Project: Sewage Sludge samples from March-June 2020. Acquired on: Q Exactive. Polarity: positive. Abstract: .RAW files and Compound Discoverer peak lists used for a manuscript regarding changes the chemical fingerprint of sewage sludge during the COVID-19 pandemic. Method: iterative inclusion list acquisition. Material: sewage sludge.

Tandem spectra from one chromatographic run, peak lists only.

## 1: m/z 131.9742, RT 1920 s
(62.9299,34)
(72.9378,6)
(86.0969,28)
(88.0048,21)
(89.0025,7)
(90.9037,100)
(90.9482,5)
(97.0099,42)
(98.0077,23)
(99.0035,6)
(100.0249,6)
(106.0151,6)
(108.9144,12)
(115.9643,8)
(118.0345,5)
(121.9663,40)
(122.0196,5)
(126.9244,25)
(131.9741,6)

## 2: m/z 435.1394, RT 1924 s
(63.9600,6)
(91.0547,14)
(137.1268,7)
(144.9813,7)
(234.9231,7)
(283.7726,8)
(284.9825,7)
(336.3329,7)
(367.0661,13)
(369.0816,18)
(389.1068,21)
(394.1106,18)
(407.1175,71)
(412.1223,100)
(430.1328,68)

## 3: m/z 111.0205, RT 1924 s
(78.9949,6)
(87.0045,8)
(88.0047,46)
(97.0099,100)
(106.0150,17)
(111.0207,9)

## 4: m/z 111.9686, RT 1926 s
(70.9425,28)
(88.9529,37)
(89.0024,45)
(97.0101,7)
(98.0076,100)
(106.9631,26)
(107.0127,19)
(111.9687,6)

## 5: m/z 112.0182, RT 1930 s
(70.9425,27)
(88.9529,32)
(89.0024,48)
(97.0099,6)
(98.0076,100)
(106.9632,29)
(107.0128,16)

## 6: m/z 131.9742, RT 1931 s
(62.9299,35)
(86.0970,27)
(88.0047,32)
(89.0027,11)
(90.9037,100)
(90.9482,6)
(97.0099,56)
(98.0077,26)
(100.0249,6)
(106.0151,8)
(107.0127,8)
(108.9142,19)
(113.9641,5)
(115.9643,10)
(116.9723,5)
(117.9597,5)
(118.0353,4)
(121.9662,38)
(122.0198,5)
(126.9243,26)
(131.9742,5)

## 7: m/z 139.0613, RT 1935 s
(57.9357,26)
(69.0455,46)
(111.0664,7)
(113.9637,4)
(115.9642,25)
(116.9720,100)
(139.0612,56)

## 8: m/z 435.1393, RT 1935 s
(91.0548,13)
(174.2142,6)
(189.0348,7)
(254.8998,5)
(256.1932,6)
(340.9315,6)
(367.0631,8)
(369.0808,15)
(389.1074,20)
(407.1179,58)
(412.1229,100)
(430.1327,47)

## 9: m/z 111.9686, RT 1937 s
(70.9425,36)
(88.0047,4)
(88.9529,42)
(89.0024,47)
(97.0098,10)
(98.0076,100)
(106.9632,28)
(107.0128,21)
(111.9685,8)

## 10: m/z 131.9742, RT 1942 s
(62.9299,36)
(86.0970,24)
(88.0047,33)
(89.0024,17)
(90.9037,100)
(90.9481,5)
(97.0099,65)
(98.0075,33)
(100.0246,8)
(106.0149,14)
(107.0129,7)
(108.9139,15)
(115.9643,11)
(116.9721,5)
(117.9597,5)
(118.0350,10)
(121.9661,42)
(126.9243,21)
(131.9743,6)

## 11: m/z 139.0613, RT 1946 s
(57.9357,27)
(69.0455,52)
(98.9618,4)
(111.0670,5)
(115.9643,27)
(116.9721,100)
(139.0613,60)

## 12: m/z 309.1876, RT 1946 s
(95.0859,6)
(97.0111,16)
(111.0267,17)
(167.0887,100)
(291.1789,5)
(309.1862,17)

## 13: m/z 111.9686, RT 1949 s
(70.9426,28)
(88.0049,5)
(88.9529,38)
(89.0025,38)
(97.0100,12)
(98.0076,100)
(106.9633,27)
(107.0128,24)
(111.9686,5)

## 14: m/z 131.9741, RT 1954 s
(62.9299,32)
(86.0971,23)
(88.0047,22)
(89.0025,9)
(90.9038,100)
(90.9482,4)
(97.0099,35)
(98.0076,26)
(100.0249,8)
(106.0149,5)
(107.0127,4)
(108.9141,18)
(113.9636,4)
(115.9645,8)
(118.0350,6)
(121.9662,34)
(122.0194,4)
(126.9245,24)

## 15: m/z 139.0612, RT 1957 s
(57.9357,27)
(69.0455,42)
(111.0666,6)
(115.9643,29)
(116.9721,100)
(139.0612,46)

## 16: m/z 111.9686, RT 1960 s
(70.9426,30)
(88.0047,4)
(88.9530,32)
(89.0025,41)
(97.0098,8)
(98.0077,100)
(106.9632,22)
(107.0130,20)
(111.9689,7)

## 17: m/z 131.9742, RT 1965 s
(62.9299,36)
(72.9379,5)
(78.9996,4)
(86.0970,25)
(88.0047,28)
(89.0024,10)
(90.9037,100)
(90.9481,6)
(97.0099,73)
(98.0076,37)
(100.0142,5)
(100.0248,6)
(106.0151,16)
(107.0126,12)
(108.9141,18)
(108.9586,5)
(115.9641,7)
(116.9721,5)
(118.0350,5)
(121.9662,40)
(122.0193,4)
(126.9243,23)

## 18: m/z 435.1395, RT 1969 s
(57.0709,7)
(80.8740,7)
(92.0132,7)
(105.0703,14)
(142.1447,8)
(267.0821,12)
(346.2079,9)
(351.0742,8)
(367.0668,18)
(369.0820,36)
(389.1067,32)
(394.1136,15)
(407.1173,100)
(412.1240,83)
(430.1351,51)

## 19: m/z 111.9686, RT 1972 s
(70.9425,33)
(88.0048,5)
(88.9530,33)
(89.0025,41)
(97.0101,6)
(98.0076,100)
(106.9633,24)
(107.0128,18)

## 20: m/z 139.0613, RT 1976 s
(57.9357,24)
(69.0455,42)
(111.0670,6)
(115.9642,27)
(116.9721,100)
(139.0612,50)

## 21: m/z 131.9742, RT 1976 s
(62.9299,38)
(86.0970,32)
(88.0047,35)
(89.0024,15)
(90.9037,100)
(90.9483,5)
(97.0099,68)
(98.0077,29)
(100.0248,9)
(106.0150,16)
(107.0124,5)
(108.9141,19)
(113.9641,6)
(115.9647,12)
(117.9594,6)
(118.0352,9)
(121.9662,42)
(122.0193,5)
(126.9244,26)
(131.9745,4)

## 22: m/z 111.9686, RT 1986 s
(70.9426,26)
(88.9529,33)
(89.0024,50)
(97.0102,8)
(98.0076,100)
(106.9631,26)
(107.0128,19)
(111.9687,6)

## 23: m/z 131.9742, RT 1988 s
(62.9299,57)
(86.0971,31)
(88.0048,22)
(89.0026,12)
(90.9037,100)
(97.0099,47)
(98.0076,26)
(100.0249,12)
(106.0152,14)
(107.0128,12)
(108.9141,19)
(113.9637,6)
(115.9640,6)
(121.9663,54)
(126.9243,24)

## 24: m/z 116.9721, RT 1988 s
(62.9345,47)
(64.0362,39)
(91.0549,56)
(92.0122,66)
(92.9486,49)
(100.1124,67)
(109.9184,52)
(115.0548,100)
(116.9724,92)

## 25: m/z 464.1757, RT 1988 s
(79.8816,6)
(82.9258,7)
(150.9397,7)
(179.0003,13)
(217.1475,8)
(249.1209,7)
(317.1792,18)
(343.1919,20)
(344.3591,7)
(361.2026,100)
(364.0572,7)
(402.2032,12)
(423.1474,12)
(441.1600,11)

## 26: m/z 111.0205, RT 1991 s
(87.0045,7)
(88.0047,46)
(97.0099,100)
(106.0151,19)
(111.0210,5)

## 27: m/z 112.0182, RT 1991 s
(70.9425,24)
(88.0048,5)
(88.9529,29)
(89.0025,42)
(97.0098,8)
(98.0076,100)
(106.9632,25)
(107.0128,19)

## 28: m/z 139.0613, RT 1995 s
(57.9357,27)
(69.0455,43)
(98.9620,4)
(111.0667,4)
(115.9643,27)
(116.9721,100)
(139.0612,57)

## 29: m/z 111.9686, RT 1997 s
(70.9426,32)
(88.0048,5)
(88.9529,36)
(89.0024,46)
(97.0099,8)
(98.0076,100)
(106.9632,21)
(107.0129,20)
(111.9682,7)

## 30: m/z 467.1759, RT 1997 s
(88.0867,5)
(92.0126,7)
(121.8439,4)
(132.9587,6)
(134.9741,12)
(179.0001,21)
(205.0159,15)
(317.1763,9)
(343.1943,5)
(361.2007,12)
(387.1732,8)
(387.2191,100)
(467.1742,19)

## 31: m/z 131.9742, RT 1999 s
(62.9299,40)
(86.0970,32)
(88.0047,26)
(89.0024,17)
(90.9038,100)
(90.9482,5)
(97.0099,79)
(98.0076,43)
(100.0248,9)
(106.0148,18)
(107.0129,7)
(108.9139,18)
(115.9642,13)
(118.0354,7)
(121.9663,50)
(122.0196,5)
(126.9245,22)
(131.9745,5)

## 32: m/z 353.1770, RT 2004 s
(75.0192,4)
(81.0706,5)
(116.9907,5)
(135.0980,5)
(228.7345,5)
(331.1357,8)
(333.1518,19)
(335.1663,100)
(353.1764,46)

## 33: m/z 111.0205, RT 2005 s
(69.0707,5)
(87.0046,6)
(88.0047,52)
(97.0099,100)
(106.0152,18)
(111.0207,6)

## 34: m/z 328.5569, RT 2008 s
(56.9657,6)
(57.0708,8)
(113.9262,7)
(149.0226,8)
(167.9963,16)
(177.0019,59)
(190.0107,27)
(199.0150,100)
(217.0260,15)
(239.0397,26)
(264.0190,17)
(273.0225,22)
(286.0308,15)
(290.8379,7)
(295.0373,17)
(297.2965,33)
(309.8999,7)
(313.0441,12)
(322.0683,8)
(326.0538,12)

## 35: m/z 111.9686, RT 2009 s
(70.9426,30)
(88.9529,34)
(89.0024,45)
(97.0098,9)
(98.0076,100)
(106.9632,19)
(107.0128,23)
(111.9687,7)

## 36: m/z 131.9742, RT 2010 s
(62.9299,53)
(72.9378,6)
(86.0970,39)
(88.0047,38)
(89.0024,21)
(90.9038,100)
(90.9481,7)
(97.0099,95)
(98.0075,61)
(100.0247,12)
(106.0152,28)
(107.0128,14)
(108.9141,16)
(108.9585,6)
(113.9640,5)
(115.9641,17)
(117.9599,7)
(118.0350,9)
(121.9663,62)
(126.9244,22)
(131.9739,7)

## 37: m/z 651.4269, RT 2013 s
(74.0617,6)
(190.9216,7)
(255.0682,10)
(318.0009,7)
(333.1500,27)
(335.1672,100)
(350.8884,7)
(353.1760,91)
(397.1660,6)
(486.8101,7)

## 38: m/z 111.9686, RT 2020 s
(70.9426,30)
(88.0048,6)
(88.9529,34)
(89.0025,44)
(97.0100,11)
(98.0077,100)
(106.9632,26)
(107.0127,20)
(111.9687,4)

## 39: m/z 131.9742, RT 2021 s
(62.9299,47)
(86.0971,28)
(88.0048,31)
(89.0025,20)
(90.9038,100)
(90.9481,5)
(97.0099,59)
(98.0076,32)
(100.0248,6)
(106.0149,15)
(108.9140,20)
(113.9639,5)
(115.9646,12)
(117.9599,6)
(118.0353,10)
(121.9662,41)
(126.9243,21)

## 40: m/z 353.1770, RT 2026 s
(283.1130,6)
(285.1298,4)
(331.1340,6)
(333.1498,24)
(335.1662,100)
(351.1613,5)
(353.1768,86)
